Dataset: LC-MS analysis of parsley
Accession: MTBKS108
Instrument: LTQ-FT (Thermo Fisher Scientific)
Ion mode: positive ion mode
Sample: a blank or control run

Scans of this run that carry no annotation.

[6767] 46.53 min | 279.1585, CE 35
# low [up to 10%]
238.079	201.170	243.114	221.258	233.158	234.958	178.882	147.112	255.939	241.931	251.100	209.246	222.906	187.223
# mid [10 to 50%]
149.029	261.098	167.012
# high [over 50%]
204.925

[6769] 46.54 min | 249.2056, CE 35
# low [up to 10%]
175.130	221.124	101.007	191.050	193.092	203.007	208.080	144.029	189.165	205.030	234.177	213.195	156.968	149.024
# mid [10 to 50%]
114.935	231.113	117.051
# high [over 50%]
172.997

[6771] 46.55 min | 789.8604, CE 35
# low [up to 10%]
279.081	684.326	363.011	486.327	744.086	325.378	585.903
# mid [10 to 50%]
770.126	722.029	755.495	498.787	775.001
# high [over 50%]
771.880	754.335	753.273

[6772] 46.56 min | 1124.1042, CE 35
# mid [10 to 50%]
971.269	1108.493	1110.280
# high [over 50%]
992.315	1077.138	991.285

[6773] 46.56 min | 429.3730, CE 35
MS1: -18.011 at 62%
# low [up to 10%]
203.233	221.080	299.053	275.309	387.965	405.928	163.127	178.886	199.194	160.833	287.341	201.156	257.736	232.966	345.272	189.018	375.691	143.158	207.103	159.105	317.319	401.341	385.188	191.124	183.184	383.432	193.051	175.201	135.008	288.290
# mid [10 to 50%]
247.307	289.353	341.030	235.258	229.161
# high [over 50%]
411.422

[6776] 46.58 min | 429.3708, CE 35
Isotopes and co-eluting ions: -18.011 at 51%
# low [up to 10%]
387.725	235.173	157.158	317.230	289.225	253.246	261.069	313.212	175.213	213.090	373.281	315.740	210.971	367.214	249.230	383.947	357.252	187.234	401.292	147.141	161.137	355.412	395.686	340.970	303.207	220.985	165.196	233.162	344.705	239.027
# mid [10 to 50%]
393.477	410.833	247.269	369.416	382.963
# high [over 50%]
411.483

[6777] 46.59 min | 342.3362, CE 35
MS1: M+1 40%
# low [up to 10%]
300.799	325.038	320.320	325.761	286.343	283.954
# mid [10 to 50%]
313.822
# high [over 50%]
324.335

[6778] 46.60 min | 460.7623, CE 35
# low [up to 10%]
452.069	445.415	223.059	340.668	326.387	390.044	312.109	402.418	379.243	422.658	425.486	193.222	430.423	433.348	440.216	173.095	361.327	301.284	417.973	372.200	314.190	278.313	268.271	416.454	444.070	353.161
# mid [10 to 50%]
419.231	414.775	424.379	355.344	440.833	415.499	417.364	413.952
# high [over 50%]
442.256	443.228

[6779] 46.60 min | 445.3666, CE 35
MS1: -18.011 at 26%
# low [up to 10%]
424.982	261.123	253.166	311.298	301.357	397.209	428.261	372.050	392.346	199.229	385.401	283.320	255.221	277.270	265.938	336.685	429.015	287.257	158.897	404.798	229.216	219.159	157.203	339.253	268.880	386.007	163.181	303.157
# mid [10 to 50%]
426.702	399.340	403.805	371.148	436.046	381.421
# high [over 50%]
427.379	409.249

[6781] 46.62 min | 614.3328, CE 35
# low [up to 10%]
289.213	584.986	506.109	568.805	463.555	328.322	378.941	575.576	314.668	488.143	248.780	421.463	573.245	578.179	217.057	436.230	559.926	417.709	579.045	516.337	382.346	282.930	179.136	297.313	415.319	509.064
# mid [10 to 50%]
595.755	597.429	604.997	567.796	528.021	287.132	355.276	459.561	356.009
# high [over 50%]
596.520

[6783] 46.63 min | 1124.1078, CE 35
# mid [10 to 50%]
879.405	973.390	1096.806	657.053	661.676	892.243
# high [over 50%]
991.554	766.071

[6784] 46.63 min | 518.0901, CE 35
# low [up to 10%]
336.060	488.113	370.322	231.276	443.095	338.758	346.170	331.134	487.176	307.194	328.218	458.655
# mid [10 to 50%]
499.565	454.786	497.861	459.416	482.349	342.865	509.096	422.160	491.697	475.114	476.973	502.652	381.240	485.488	265.091	334.153	473.216	432.939	438.167	294.369	464.391
# high [over 50%]
500.604	501.342

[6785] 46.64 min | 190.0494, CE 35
# low [up to 10%]
145.047	166.978	105.128	181.151	146.144	175.017	116.076	161.069	173.170	150.175	160.051	120.894
# mid [10 to 50%]
172.072	162.127
# high [over 50%]
148.942

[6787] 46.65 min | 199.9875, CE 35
# low [up to 10%]
182.125	181.072	84.047
# high [over 50%]
158.878

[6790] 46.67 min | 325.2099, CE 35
# low [up to 10%]
307.103	212.138	279.006	284.012	213.122	296.336	302.249	283.225
# high [over 50%]
268.165	269.242

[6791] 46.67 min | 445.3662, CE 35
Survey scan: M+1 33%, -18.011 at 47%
# low [up to 10%]
313.034	436.942	403.761	319.212	369.286	269.031	340.981	381.349	237.051	329.334	371.099	323.323	350.889	422.760	200.868	408.274	300.322	365.887	287.356	343.365	429.052	273.194	393.703	259.284	291.262	221.167	158.798	338.922	299.365
# mid [10 to 50%]
409.479	426.761	428.360	399.338	391.424	401.727
# high [over 50%]
427.428

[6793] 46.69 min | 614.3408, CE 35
# low [up to 10%]
483.560	375.357	570.042	474.799	571.365	509.497	333.186	364.387	592.369	467.320	347.089	380.441	604.698	539.303	221.157	476.261	472.252	292.212	228.235	516.969	314.974	523.400	307.859	568.853	329.222
# mid [10 to 50%]
597.564	456.960	520.718	519.730	243.180	578.191	599.996	313.057	573.121	401.392
# high [over 50%]
596.216

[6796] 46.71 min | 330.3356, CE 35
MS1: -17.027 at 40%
# low [up to 10%]
102.036	268.311	106.098	289.083	284.053	288.100	302.231
# high [over 50%]
312.365

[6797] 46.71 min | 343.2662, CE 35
# low [up to 10%]
302.110	307.314	326.346	251.234	273.697	235.148	121.080	297.213	171.133
# high [over 50%]
325.338

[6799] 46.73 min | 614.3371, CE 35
# low [up to 10%]
498.201	500.885	375.456	590.147	430.706	490.235	394.227	505.992	349.309	514.207	533.171	554.994	584.831	223.275	493.204	487.847	526.154	374.232	367.070
# mid [10 to 50%]
573.030	570.564	577.021	515.512	463.503	398.088	386.159	325.271	521.289	357.429	604.804	355.049	571.714	559.198	265.191
# high [over 50%]
596.265	597.333

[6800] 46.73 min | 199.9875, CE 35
# low [up to 10%]
182.035
# high [over 50%]
158.854

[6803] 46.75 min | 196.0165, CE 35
# low [up to 10%]
150.887	178.216	177.191	172.963	124.031	89.043	135.926	113.096	134.990	153.149	163.175	110.123	95.128	180.867	166.050	69.003	176.222	133.959
# mid [10 to 50%]
139.065	152.005	184.117
# high [over 50%]
137.998	154.853

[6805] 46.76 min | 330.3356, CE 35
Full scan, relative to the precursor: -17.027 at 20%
# low [up to 10%]
286.279	106.023	288.923	313.281	102.040	267.092	256.758	283.800
# high [over 50%]
312.374

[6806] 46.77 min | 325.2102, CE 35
# low [up to 10%]
307.217	212.000	213.153	283.764	280.927	279.112	297.169
# high [over 50%]
268.163	269.173

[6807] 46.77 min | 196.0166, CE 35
# low [up to 10%]
184.034	89.044	152.127	109.971	153.091	106.985	179.191	172.995	133.955	162.936	166.087	180.051	165.210	126.124	167.201	122.111	181.181	139.898	93.925	160.194	124.005
# mid [10 to 50%]
139.058	178.066	177.084	133.056
# high [over 50%]
154.804	138.000

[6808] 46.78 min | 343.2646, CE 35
# low [up to 10%]
301.714	282.344	307.349	202.227	247.224	269.073	283.299	297.260	109.002
# high [over 50%]
314.371	325.342

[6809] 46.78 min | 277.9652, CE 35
# low [up to 10%]
204.998	171.156	172.089	172.967	166.069	217.118	155.127	232.932	264.240	161.046	176.083	218.172	260.757	231.289	154.082	232.229	266.111	120.868	150.074	142.868	191.220	115.969	167.062	110.118	105.962
# mid [10 to 50%]
260.107	236.255	195.109	219.067	249.062	250.057	269.229	220.271
# high [over 50%]
237.064	235.201	259.125

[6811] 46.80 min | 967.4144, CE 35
# low [up to 10%]
920.503
# mid [10 to 50%]
881.882	916.892	778.857	803.943
# high [over 50%]
916.235	948.880	930.477	939.216	921.156

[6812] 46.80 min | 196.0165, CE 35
# low [up to 10%]
152.048	153.094	184.239	113.012	168.034	123.911	133.077	179.181	106.859	111.043	161.143	133.909	135.058	181.105	109.934	172.813	84.002	81.006	180.146	120.862	135.914	126.152	165.040	121.965
# mid [10 to 50%]
139.036	178.108	177.211
# high [over 50%]
138.031	154.843

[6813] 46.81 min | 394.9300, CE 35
# low [up to 10%]
201.196	261.094	268.996	199.195	149.180	139.973	295.143	287.082	341.392	121.960	207.066	250.855	209.257	315.094	264.101	383.690	330.308	231.262	240.087	309.247	145.026	371.053	337.204	364.402	323.361
# mid [10 to 50%]
349.325	130.983	359.354	339.081	227.120	239.279	310.202	331.197	132.975
# high [over 50%]
377.312	376.223

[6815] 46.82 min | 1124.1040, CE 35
# mid [10 to 50%]
637.594	1114.969	910.653	878.280	443.241
# high [over 50%]
970.856	991.371

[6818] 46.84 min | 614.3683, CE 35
# low [up to 10%]
421.205	455.056	372.760	572.137	301.120	525.056	490.433	222.921	579.027	441.150	225.888	595.445	366.878	572.810	283.080	489.472	331.092	328.325	287.911	463.529	374.880
# mid [10 to 50%]
605.471	464.302	583.185	424.050	315.055	486.027	339.260	460.020	521.273	277.117	213.255	569.670	219.898
# high [over 50%]
596.230	597.452

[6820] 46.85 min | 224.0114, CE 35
# low [up to 10%]
205.114	151.898	200.784	149.044	215.098	209.064	196.165	165.079	163.107	162.153	84.992	125.968	134.948	153.956	136.163	178.182
# mid [10 to 50%]
207.176	208.128	153.094
# high [over 50%]
182.981

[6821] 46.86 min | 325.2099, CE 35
# low [up to 10%]
307.363	212.162	306.750	213.045	283.867	247.243
# high [over 50%]
269.216	268.164

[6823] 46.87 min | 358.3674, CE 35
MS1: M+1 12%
# low [up to 10%]
106.083	316.929	313.944
# high [over 50%]
340.367

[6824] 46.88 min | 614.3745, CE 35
# low [up to 10%]
576.072	578.156	553.679	375.178	465.558	516.756	555.953	374.295	568.376	553.024	485.772	484.114	469.420	417.278	491.393	520.324	514.836	459.908	307.374
# mid [10 to 50%]
595.508	597.445	569.586	572.883	511.278	588.815	586.867	464.059	508.156	584.685	594.673	508.984	572.133	305.363	524.961	451.753
# high [over 50%]
596.485

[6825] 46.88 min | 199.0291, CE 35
# low [up to 10%]
95.079	93.013	128.141	114.088	79.019	72.106	67.026	125.151	180.105	135.142	71.027	171.103	98.033	163.191	156.056	108.079	104.970	122.146	138.986	153.184	109.963	77.037	94.099	154.940	123.147	91.112
# mid [10 to 50%]
97.023	83.076	121.033	69.051	111.075	107.044	181.139
# high [over 50%]
157.975

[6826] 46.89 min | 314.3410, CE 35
# low [up to 10%]
272.962	268.301	297.061	294.049
# high [over 50%]
296.353	286.336

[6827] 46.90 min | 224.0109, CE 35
# low [up to 10%]
206.101	207.979	205.079	200.868	152.075	209.079	149.057	192.984	137.171	165.098	138.107	179.968	108.932	195.014	188.146	180.952	199.857	81.001	203.933	147.119	164.082
# mid [10 to 50%]
207.119	152.989
# high [over 50%]
182.874

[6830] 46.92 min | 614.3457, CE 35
# low [up to 10%]
537.352	357.043	543.228	590.024	567.573	358.355	410.801	360.148	221.051	301.216	243.305	283.279	443.847	281.197	499.208	205.162	532.117	234.877	525.319	531.068	287.344	519.332	557.772
# mid [10 to 50%]
597.292	459.505	590.774	568.845	605.601	578.418	463.409	408.762	530.263	572.884	402.467	585.901
# high [over 50%]
596.111
